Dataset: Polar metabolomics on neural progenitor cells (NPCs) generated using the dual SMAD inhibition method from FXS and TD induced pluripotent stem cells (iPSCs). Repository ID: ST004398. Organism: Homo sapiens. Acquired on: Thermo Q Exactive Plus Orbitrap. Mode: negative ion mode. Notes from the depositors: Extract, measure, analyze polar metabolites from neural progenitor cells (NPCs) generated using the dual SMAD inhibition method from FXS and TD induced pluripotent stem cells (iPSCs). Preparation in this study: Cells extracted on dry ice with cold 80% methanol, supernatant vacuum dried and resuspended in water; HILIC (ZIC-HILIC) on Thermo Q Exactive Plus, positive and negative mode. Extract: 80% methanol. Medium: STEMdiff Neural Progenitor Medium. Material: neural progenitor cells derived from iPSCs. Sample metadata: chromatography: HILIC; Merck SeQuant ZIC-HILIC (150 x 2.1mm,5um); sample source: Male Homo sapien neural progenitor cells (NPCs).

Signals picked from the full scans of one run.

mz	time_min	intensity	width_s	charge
282.020	9.95	7.8e5	11	2
625.936	9.95	6.5e5	10	1
390.955	9.95	1.4e5	14	-
134.046	9.97	4.1e5	64	-
172.070	9.97	1.8e5	16	-
131.043	9.97	1.5e5	11	-
119.043	9.97	1.4e5	13	-
186.066	9.97	1.4e5	10	-
214.109	9.97	1.4e5	9	-
195.052	9.97	1.4e5	26	-
217.084	9.97	1.2e5	9	-
240.089	9.98	2.3e5	11	-
685.008	9.98	2.1e5	12	1
182.046	10.00	1.7e5	17	-
587.030	10.00	1.5e5	14	1
186.041	10.00	1.5e5	9	-
129.029	10.00	1.5e5	27	-
194.056	10.00	1.5e5	11	-
123.038	10.00	1.4e5	10	-
178.072	10.00	1.4e5	7	-
119.035	10.00	1.4e5	11	-
216.052	10.00	1.3e5	7	-
189.051	10.02	5.7e5	13	-
113.023	10.02	1.5e5	57	-
168.990	10.02	1.3e5	10	-
625.947	10.02	3.2e5	7	-
272.000	10.02	2.6e5	11	-
289.116	10.04	5.9e5	10	1
387.093	10.04	1.4e5	9	-
308.978	10.04	1.3e5	10	-
85.003	10.04	1.3e5	13	-
80.964	10.07	4.9e5	7	-
317.099	10.07	2.5e5	8	-
362.051	10.07	2.4e5	10	-
319.044	10.09	3.7e5	9	1
536.069	10.09	3.0e5	9	1
426.012	10.10	3.2e5	7	1
132.029	10.12	1.1e6	10	-
314.880	10.12	4.6e5	13	-
109.003	10.12	2.1e5	16	-
241.012	10.14	2.4e5	9	-
349.054	10.14	1.3e5	16	-
416.967	10.16	1.5e5	9	-
357.000	10.17	7.1e5	9	1
378.981	10.17	2.0e5	10	-
172.070	10.21	2.1e5	11	-
144.019	10.21	2.1e5	11	-
94.037	10.21	1.8e5	60	-
153.066	10.21	1.7e5	41	-
476.959	10.21	1.6e5	10	-
121.003	10.21	1.5e5	13	-
106.043	10.21	1.5e5	7	-
425.081	10.21	1.4e5	11	-
209.068	10.21	1.3e5	11	-
244.120	10.21	1.3e5	7	-
156.041	10.21	1.3e5	37	-
563.114	10.22	7.3e5	9	1
123.066	10.24	1.7e5	19	-
204.052	10.24	1.6e5	11	-
473.082	10.24	1.5e5	15	-
96.008	10.26	9.2e5	20	-
117.019	10.26	8.2e5	9	-
237.089	10.26	4.4e5	6	-
241.084	10.26	4.2e5	6	-
230.104	10.26	4.2e5	6	-
147.055	10.26	3.9e5	9	-
226.073	10.26	3.9e5	6	-
232.084	10.26	3.8e5	6	-
239.105	10.26	3.1e5	11	-
223.073	10.26	2.8e5	6	-
227.105	10.26	2.6e5	6	-
132.039	10.26	2.6e5	13	-
224.094	10.26	2.5e5	7	-
252.100	10.26	2.4e5	6	-
187.073	10.26	2.4e5	9	-
615.260	10.26	2.2e5	15	-
217.084	10.26	2.0e5	10	-
176.065	10.26	2.0e5	11	-
149.082	10.26	2.0e5	14	-
194.056	10.26	2.0e5	9	-
215.068	10.26	2.0e5	20	-
186.067	10.26	1.9e5	6	-
188.082	10.26	1.8e5	11	-
119.043	10.26	1.8e5	11	-
242.068	10.26	1.8e5	6	-
148.070	10.26	1.8e5	6	-
178.073	10.26	1.7e5	16	-
149.071	10.26	1.6e5	9	-
151.070	10.26	1.6e5	10	-
188.046	10.26	1.6e5	11	-
122.054	10.26	1.6e5	14	-
256.095	10.26	1.6e5	5	-
239.068	10.26	1.6e5	7	-
139.061	10.26	1.6e5	20	-
186.041	10.26	1.5e5	9	-
139.014	10.26	1.5e5	30	-
131.043	10.26	1.5e5	9	-
187.098	10.26	1.4e5	23	-
256.120	10.26	1.4e5	4	-
174.030	10.26	1.4e5	11	-
112.003	10.26	1.4e5	24	-
165.066	10.26	1.4e5	16	-
167.045	10.26	1.4e5	9	-
250.085	10.26	1.4e5	7	-
195.067	10.26	1.3e5	10	-
260.115	10.26	1.3e5	6	-
99.007	10.26	1.3e5	6	-
85.039	10.26	1.2e5	6	-
166.025	10.26	1.2e5	19	-
423.043	10.26	8.6e5	10	1
325.065	10.26	7.8e5	10	1
540.994	10.26	1.5e5	13	-
629.158	10.26	1.5e5	9	1
226.035	10.26	1.3e5	11	-
151.037	10.28	1.0e6	10	-
607.175	10.28	6.8e5	8	1
146.045	10.28	5.0e5	14	-
130.032	10.28	4.3e5	10	-
629.276	10.28	3.1e5	14	-
461.028	10.31	8.8e5	12	1
521.022	10.31	3.1e5	10	1
543.004	10.31	1.6e5	11	-
122.032	10.31	1.4e5	57	-
569.239	10.31	2.5e5	14	1
275.089	10.31	1.4e5	13	-
129.038	10.33	1.3e5	10	-
149.008	10.35	2.7e5	10	-
216.916	10.40	1.9e5	40	-
356.862	10.40	1.8e5	43	-
182.963	10.40	1.4e5	42	-
186.041	10.43	1.6e5	6	-
107.060	10.43	1.5e5	13	-
175.025	10.43	1.3e5	7	-
207.052	10.43	1.2e5	6	-
387.046	10.43	1.6e5	7	-
271.058	10.45	8.1e5	8	1
252.924	10.45	4.2e5	23	-
393.073	10.47	3.5e5	9	1
387.035	10.47	1.4e5	7	-
198.917	10.50	3.3e5	43	-
176.941	10.50	1.8e5	22	-
234.914	10.50	2.9e5	24	-
117.019	10.52	9.8e5	6	-
123.030	10.52	4.5e5	6	-
124.014	10.52	3.5e5	6	-
220.084	10.52	2.9e5	3	-
223.073	10.52	2.8e5	6	-
267.100	10.52	2.4e5	14	-
174.030	10.52	2.2e5	6	-
217.084	10.52	2.2e5	10	-
125.071	10.52	2.2e5	33	-
216.052	10.52	2.1e5	10	-
99.055	10.52	2.1e5	103	-
197.057	10.52	2.0e5	6	-
96.044	10.52	2.0e5	24	-
121.003	10.52	1.9e5	12	-
85.039	10.52	1.9e5	14	-
139.061	10.52	1.9e5	6	-
254.105	10.52	1.7e5	4	-
71.012	10.52	1.7e5	24	-
131.043	10.52	1.7e5	6	-
163.069	10.52	1.7e5	12	-
257.080	10.52	1.6e5	4	-
233.068	10.52	1.6e5	3	-
188.046	10.52	1.6e5	6	-
148.070	10.52	1.4e5	9	-
126.055	10.52	1.4e5	56	-
285.111	10.52	1.4e5	37	-
123.066	10.52	1.4e5	9	-
283.095	10.52	1.4e5	4	-
238.898	10.52	1.3e5	24	-
150.970	10.52	1.3e5	7	-
122.043	10.52	1.2e5	16	-
336.888	10.53	2.9e5	24	-
136.948	10.55	4.0e5	46	-
118.950	10.55	3.2e5	52	-
338.067	10.55	3.0e5	10	1
220.900	10.55	1.7e5	23	-
152.926	10.55	1.6e5	23	-
205.035	10.55	1.5e5	14	-
189.089	10.55	1.2e5	6	-
158.943	10.59	3.1e5	24	-
313.004	10.59	2.3e5	13	-
312.891	10.59	2.0e5	25	-
238.910	10.59	1.8e5	23	-
260.893	10.59	1.5e5	20	-
194.936	10.62	2.5e5	16	-
164.071	10.62	1.3e5	7	-
209.030	10.64	3.0e5	14	-
136.961	10.64	2.2e5	40	-
332.969	10.64	2.1e5	11	-
390.982	10.64	1.5e5	11	-
166.061	10.67	1.1e6	13	-
117.020	10.67	1.1e6	6	-
190.073	10.67	1.1e6	13	-
108.055	10.67	1.0e6	14	-
216.089	10.67	1.0e6	13	-
201.078	10.67	9.8e5	13	-
134.071	10.67	9.6e5	39	-
147.030	10.67	9.5e5	11	-
188.057	10.67	9.4e5	13	-
76.003	10.67	9.3e5	10	-
158.046	10.67	9.2e5	13	-
120.019	10.67	9.0e5	13	-
96.055	10.67	8.9e5	11	-
210.078	10.67	8.9e5	11	-
214.073	10.67	8.9e5	11	-
115.014	10.67	8.9e5	7	-
140.045	10.67	8.8e5	14	-
205.073	10.67	8.3e5	11	-
213.089	10.67	8.2e5	13	-
178.061	10.67	7.9e5	13	-
228.089	10.67	7.5e5	5	-
135.066	10.67	7.5e5	11	-
225.089	10.67	7.3e5	6	-
98.035	10.67	7.2e5	14	-
174.066	10.67	7.1e5	13	-
159.030	10.67	7.1e5	11	-
200.094	10.67	7.1e5	13	-
185.082	10.67	6.9e5	13	-
151.050	10.67	6.9e5	13	-
193.072	10.67	6.9e5	14	-
165.077	10.67	6.8e5	45	-
110.023	10.67	6.8e5	16	-
161.082	10.67	6.7e5	49	-
174.078	10.67	6.7e5	11	-
176.046	10.67	6.6e5	11	-
203.093	10.67	6.6e5	13	-
137.046	10.67	6.6e5	14	-
203.057	10.67	6.5e5	11	-
104.024	10.67	6.4e5	13	-
84.019	10.67	6.4e5	6	-
135.019	10.67	6.4e5	13	-
196.062	10.67	6.3e5	11	-
97.003	10.67	6.2e5	14	-
200.057	10.67	6.2e5	13	-
151.061	10.67	6.1e5	13	-
164.082	10.67	6.0e5	52	-
162.030	10.67	5.8e5	13	-
119.060	10.67	5.7e5	13	-
199.073	10.67	5.6e5	11	-
177.041	10.67	5.6e5	13	-
176.057	10.67	5.6e5	11	-
156.056	10.67	5.5e5	11	-
154.061	10.67	5.5e5	37	-
191.093	10.67	5.5e5	14	-
204.089	10.67	5.5e5	11	-
158.035	10.67	5.3e5	11	-
149.035	10.67	5.1e5	11	-
229.084	10.67	5.0e5	5	-
182.056	10.67	4.9e5	11	-
243.100	10.67	4.9e5	5	-
230.105	10.67	4.8e5	5	-
89.013	10.67	4.8e5	13	-
118.003	10.67	4.7e5	13	-
217.073	10.67	4.7e5	13	-
232.084	10.67	4.6e5	5	-
199.062	10.67	4.6e5	13	-
142.040	10.67	4.6e5	11	-
211.073	10.67	4.5e5	13	-
143.035	10.67	4.4e5	11	-
126.030	10.67	4.4e5	13	-
100.003	10.67	4.4e5	36	-
123.030	10.67	4.3e5	13	-
165.040	10.67	4.2e5	22	-
189.041	10.67	4.2e5	11	-
169.051	10.67	4.2e5	11	-
201.089	10.67	4.1e5	11	-
79.029	10.67	4.1e5	14	-
190.061	10.67	4.1e5	11	-
255.100	10.67	4.0e5	5	1
94.040	10.67	4.0e5	14	-
153.030	10.67	4.0e5	30	-
141.029	10.67	3.9e5	29	-
218.068	10.67	3.9e5	13	-
213.078	10.67	3.8e5	11	-
188.093	10.67	3.8e5	13	-
172.051	10.67	3.7e5	11	-
230.068	10.67	3.7e5	7	-
129.029	10.67	3.7e5	7	-
180.077	10.67	3.7e5	13	-
155.045	10.67	3.7e5	14	-
242.105	10.67	3.6e5	4	-
244.084	10.67	3.5e5	4	-
219.088	10.67	3.5e5	13	-
185.046	10.67	3.5e5	11	-
192.077	10.67	3.5e5	11	-
164.057	10.67	3.4e5	6	-
117.045	10.67	3.3e5	13	-
141.066	10.67	3.3e5	32	-
182.046	10.67	3.2e5	11	-
170.046	10.67	3.2e5	11	-
194.056	10.67	3.2e5	13	-
144.019	10.67	3.1e5	10	-
240.089	10.67	3.1e5	5	-
126.018	10.67	3.0e5	14	-
215.068	10.67	3.0e5	10	-
215.093	10.67	2.9e5	13	-
218.104	10.67	2.8e5	39	-
212.057	10.67	2.8e5	11	-
112.003	10.67	2.8e5	13	-
224.094	10.67	2.7e5	5	-
187.073	10.67	2.7e5	11	-
195.052	10.67	2.7e5	11	-
115.029	10.67	2.6e5	11	-
149.082	10.67	2.6e5	14	-
227.105	10.67	2.6e5	12	-
220.084	10.67	2.6e5	6	-
167.045	10.67	2.5e5	13	-
246.100	10.67	2.5e5	5	-
217.084	10.67	2.5e5	13	-
216.052	10.67	2.5e5	11	-
252.100	10.67	2.5e5	4	-
139.061	10.67	2.4e5	13	-
197.057	10.67	2.4e5	11	-
209.067	10.67	2.4e5	22	-
258.100	10.67	2.4e5	4	-
167.057	10.67	2.3e5	39	-
259.095	10.67	2.2e5	6	-
168.077	10.67	2.2e5	16	-
207.052	10.67	2.2e5	11	-
234.100	10.67	2.2e5	5	-
229.073	10.67	2.1e5	5	-
204.052	10.67	2.1e5	13	-
222.078	10.67	2.1e5	4	-
197.083	10.67	2.1e5	37	-
215.057	10.67	2.1e5	10	-
102.018	10.67	2.0e5	106	-
96.044	10.67	2.0e5	10	-
226.084	10.67	1.8e5	4	-
126.066	10.67	1.8e5	7	-
152.082	10.67	1.8e5	27	-
235.084	10.67	1.8e5	6	-
174.030	10.67	1.8e5	11	-
256.084	10.67	1.7e5	10	-
247.095	10.67	1.6e5	4	-
87.019	10.67	1.5e5	11	-
245.079	10.67	1.5e5	5	-
242.080	10.67	1.5e5	4	-
223.083	10.67	1.5e5	4	-
227.093	10.67	1.5e5	6	-
270.111	10.67	1.5e5	7	-
248.079	10.67	1.4e5	19	-
73.016	10.67	1.4e5	9	-
101.034	10.67	1.4e5	10	-
281.116	10.67	1.3e5	20	-
253.121	10.67	1.3e5	6	-
298.106	10.67	1.3e5	6	-
237.089	10.67	3.6e5	6	-
271.095	10.67	2.2e5	11	-
264.101	10.67	1.7e5	10	-
231.089	10.67	1.6e5	10	-
183.067	10.69	6.4e5	11	-
158.071	10.69	4.3e5	37	-
155.035	10.69	3.3e5	11	-
288.950	10.69	3.0e5	10	-
251.105	10.69	2.5e5	5	-
199.098	10.69	1.7e5	9	-
273.111	10.69	1.7e5	13	-
322.930	10.69	1.6e5	10	-
238.073	10.69	1.5e5	6	-
126.055	10.69	1.5e5	11	-
224.058	10.69	1.3e5	4	-
260.079	10.69	1.2e5	13	-
244.952	10.69	3.3e5	10	-
318.095	10.69	1.2e5	11	-
88.987	10.71	1.0e6	11	-
210.972	10.71	2.7e5	11	-
246.062	10.74	7.4e5	7	-
588.076	10.74	4.7e5	10	1
206.068	10.74	2.8e5	11	-
228.051	10.74	2.5e5	10	-
160.070	10.74	2.3e5	29	-
156.041	10.74	2.3e5	26	-
113.023	10.74	1.6e5	56	-
189.089	10.74	1.5e5	10	-
110.071	10.74	1.5e5	6	-
184.985	10.74	1.3e5	7	-
221.068	10.74	2.0e5	11	-
227.068	10.74	2.0e5	6	-
257.116	10.74	1.9e5	20	-
249.089	10.74	1.5e5	11	-
610.114	10.74	1.4e5	10	-
234.063	10.74	1.2e5	6	-
184.062	10.76	8.6e5	26	-
139.050	10.76	8.5e5	32	-
117.020	10.76	8.0e5	6	-
191.057	10.76	7.8e5	13	-
135.030	10.76	7.3e5	30	-
160.062	10.76	7.2e5	13	-
212.094	10.76	6.1e5	13	-
162.078	10.76	5.6e5	37	-
226.073	10.76	4.4e5	4	-
176.082	10.76	3.9e5	11	-
168.040	10.76	3.9e5	32	-
76.987	10.76	3.8e5	11	-
275.089	10.76	3.4e5	10	1
239.105	10.76	3.3e5	6	1
667.066	10.76	3.3e5	10	1
180.041	10.76	3.3e5	11	-
